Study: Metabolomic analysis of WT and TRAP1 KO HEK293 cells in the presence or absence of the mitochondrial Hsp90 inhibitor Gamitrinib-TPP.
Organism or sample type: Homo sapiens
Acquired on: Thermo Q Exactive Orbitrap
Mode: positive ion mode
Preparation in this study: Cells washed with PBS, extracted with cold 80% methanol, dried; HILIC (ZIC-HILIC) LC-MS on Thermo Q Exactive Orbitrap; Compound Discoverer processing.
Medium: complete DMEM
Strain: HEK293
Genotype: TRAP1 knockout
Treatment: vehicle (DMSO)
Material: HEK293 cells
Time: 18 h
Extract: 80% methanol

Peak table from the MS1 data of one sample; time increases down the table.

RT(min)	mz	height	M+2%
11.07	73.789	1.1e5	-
11.07	73.788	4.9e4	-
11.07	542.199	4.5e4	-
11.07	188.176	4.1e4	-
11.07	213.142	3.8e4	-
11.07	125.107	2.3e4	-
11.07	137.065	2.3e4	-
11.07	154.086	2.1e4	-
11.07	172.152	2.0e4	-
11.07	185.092	1.6e4	-
11.09	309.114	9.1e4	-
11.09	358.047	5.3e4	-
11.09	639.233	5.2e4	-
11.09	294.129	4.6e4	-
11.09	124.059	3.7e4	-
11.09	661.215	3.7e4	-
11.09	287.121	3.4e4	-
11.09	259.190	3.1e4	-
11.09	144.102	2.8e4	-
11.09	174.087	2.8e4	-
11.09	211.069	2.8e4	-
11.09	129.139	2.8e4	-
11.09	77.281	2.5e4	-
11.09	73.901	2.3e4	-
11.09	129.054	1.9e4	-
11.09	213.160	1.7e4	-
11.09	82.776	1.6e4	-
11.11	369.067	5.1e4	-
11.11	172.116	4.1e4	-
11.11	175.108	3.8e4	-
11.11	252.144	3.0e4	-
11.11	210.087	2.6e4	-
11.11	457.067	2.6e4	-
11.11	147.168	2.5e4	-
11.11	225.135	2.1e4	-
11.11	89.107	2.1e4	-
11.11	409.088	2.0e4	-
11.11	186.113	1.9e4	-
11.11	202.107	1.9e4	-
11.11	228.232	1.8e4	-
